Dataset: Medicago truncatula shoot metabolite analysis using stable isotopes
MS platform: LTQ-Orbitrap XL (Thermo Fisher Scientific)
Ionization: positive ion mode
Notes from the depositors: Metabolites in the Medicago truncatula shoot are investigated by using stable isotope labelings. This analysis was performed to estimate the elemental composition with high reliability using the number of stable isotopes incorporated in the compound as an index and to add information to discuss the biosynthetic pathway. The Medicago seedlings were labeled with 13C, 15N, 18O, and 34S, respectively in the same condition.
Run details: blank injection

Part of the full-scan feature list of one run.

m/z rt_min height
309.131 41.22 1.0e4
411.770 41.25 2.8e4
449.784 41.25 1.7e4
527.247 41.25 1.7e4
508.276 41.25 1.6e4
439.231 41.25 1.5e4
926.269 41.25 1.2e4
724.522 41.29 2.0e4
345.153 41.29 1.7e4
181.123 41.29 1.7e4
390.249 41.29 1.5e4
377.292 41.29 1.4e4
255.196 41.29 1.4e4
781.621 41.29 1.4e4
200.282 41.32 1.9e4
329.197 41.32 1.3e4
295.152 41.32 1.2e4
382.247 41.35 3.1e4
613.320 41.35 1.1e4
469.205 41.35 9.9e3
411.770 41.38 2.3e4
247.167 41.38 1.6e4
782.620 41.38 1.5e4
427.195 41.38 1.4e4
483.257 41.41 2.2e4
526.287 41.41 1.5e4
738.507 41.41 1.2e4
439.195 41.41 1.2e4
736.514 41.41 1.1e4
412.272 41.44 2.1e4
394.299 41.44 2.0e4
139.076 41.44 1.6e4
440.268 41.44 1.4e4
536.308 41.44 1.4e4
299.258 41.44 1.3e4
489.232 41.48 1.5e4
383.204 41.48 1.4e4
141.959 41.48 1.3e4
480.281 41.48 1.3e4
171.992 41.48 1.2e4
487.216 41.48 1.1e4
645.310 41.48 9.4e3
111.081 41.51 1.7e4
390.774 41.51 1.5e4
710.485 41.51 1.4e4
754.622 41.51 1.2e4
274.160 41.51 1.2e4
461.276 41.51 1.1e4
490.302 41.51 1.1e4
375.257 41.54 1.9e4
375.202 41.54 1.8e4
271.154 41.54 1.2e4
591.300 41.54 1.1e4
155.143 41.54 1.0e4
741.527 41.57 1.5e4
423.200 41.57 1.5e4
478.302 41.57 1.4e4
461.331 41.57 1.3e4
469.314 41.57 1.2e4
219.649 41.57 1.1e4
411.770 41.60 3.3e4
179.071 41.60 1.2e4
330.264 41.60 1.1e4
199.170 41.63 1.7e4
320.207 41.63 1.5e4
304.176 41.66 1.5e4
323.147 41.66 1.5e4
464.286 41.66 1.3e4
374.218 41.66 1.2e4
422.239 41.66 1.2e4
786.589 41.69 3.0e4
375.226 41.69 1.5e4
378.249 41.69 1.3e4
758.634 41.72 3.4e4
411.769 41.72 3.0e4
382.247 41.72 2.8e4
762.583 41.72 1.7e4
789.547 41.72 1.7e4
713.477 41.72 1.5e4
440.286 41.72 1.3e4
725.438 41.72 1.3e4
171.102 41.72 1.2e4
228.196 41.72 1.2e4
624.360 41.72 1.2e4
235.170 41.75 1.2e4
105.043 41.75 1.2e4
227.201 41.78 2.0e4
462.271 41.81 1.4e4
449.267 41.81 1.4e4
779.615 41.81 1.3e4
854.768 41.81 1.3e4
712.465 41.81 1.2e4
215.127 41.81 1.0e4
309.327 41.84 2.8e4
328.249 41.84 2.0e4
333.204 41.84 1.9e4
603.367 41.84 1.6e4
188.640 41.84 1.5e4
706.475 41.84 1.5e4
323.147 41.84 1.2e4
107.967 41.84 1.1e4
858.520 41.87 3.4e4
854.566 41.87 1.9e4
332.280 41.87 1.9e4
278.248 41.87 1.7e4
188.613 41.87 1.5e4
548.308 41.87 1.4e4
717.436 41.87 1.4e4
153.091 41.87 1.3e4
712.488 41.87 1.2e4
255.196 41.87 1.1e4
688.492 41.87 1.1e4
186.957 41.87 1.1e4
293.212 41.90 2.3e4
200.284 41.90 2.0e4
631.331 41.90 1.3e4
411.770 41.93 4.0e4
701.440 41.93 1.5e4
605.614 41.93 1.3e4
589.351 41.93 1.3e4
299.259 41.93 1.3e4
387.199 41.93 1.3e4
420.260 41.96 3.5e4
758.525 41.96 2.6e4
475.216 41.96 1.6e4
608.365 41.96 1.4e4
524.308 41.96 1.1e4
315.094 41.99 2.9e4
782.537 41.99 1.9e4
434.239 41.99 1.9e4
503.284 41.99 1.7e4
137.096 41.99 1.6e4
298.083 41.99 1.5e4
460.291 41.99 1.4e4
601.515 41.99 1.3e4
603.300 41.99 1.3e4
298.246 41.99 1.3e4
171.992 41.99 1.2e4
580.334 41.99 1.1e4
804.576 41.99 1.0e4
339.142 41.99 1.0e4
475.298 42.02 2.0e4
149.024 42.02 1.7e4
501.268 42.02 1.3e4
782.620 42.05 1.4e4
601.349 42.05 1.4e4
761.518 42.05 1.2e4
320.207 42.05 1.1e4
531.242 42.08 1.6e4
361.277 42.08 1.4e4
590.355 42.08 1.3e4
633.377 42.11 1.8e4
427.213 42.11 1.7e4
527.247 42.11 1.5e4
360.239 42.11 1.5e4
855.771 42.11 1.1e4
437.746 42.14 2.5e4
111.081 42.14 1.1e4
506.297 42.17 1.6e4
299.241 42.17 1.4e4
552.339 42.17 1.4e4
855.501 42.17 1.3e4
309.131 42.17 1.1e4
123.081 42.20 3.7e4
850.545 42.20 3.0e4
221.637 42.20 1.7e4
534.328 42.20 1.6e4
541.299 42.20 1.3e4
439.231 42.20 1.3e4
439.195 42.20 1.1e4
170.097 42.23 3.4e4
327.142 42.23 1.4e4
585.289 42.23 1.4e4
427.231 42.23 1.3e4
577.592 42.23 1.2e4
449.267 42.23 1.1e4
151.097 42.23 1.0e4
125.071 42.23 1.0e4
411.769 42.26 3.4e4
545.258 42.26 1.7e4
520.313 42.26 1.3e4
798.668 42.26 1.1e4
513.268 42.29 1.5e4
235.170 42.29 1.4e4
339.142 42.29 1.3e4
331.321 42.29 1.1e4
550.323 42.32 2.1e4
169.086 42.32 1.7e4
404.229 42.32 1.3e4
624.360 42.32 1.3e4
759.546 42.35 2.5e4
414.757 42.35 2.3e4
732.556 42.35 1.6e4
462.271 42.35 1.5e4
780.618 42.35 1.5e4
265.217 42.35 1.3e4
197.118 42.35 1.1e4
606.349 42.35 1.0e4
323.241 42.39 2.2e4
478.330 42.39 1.5e4
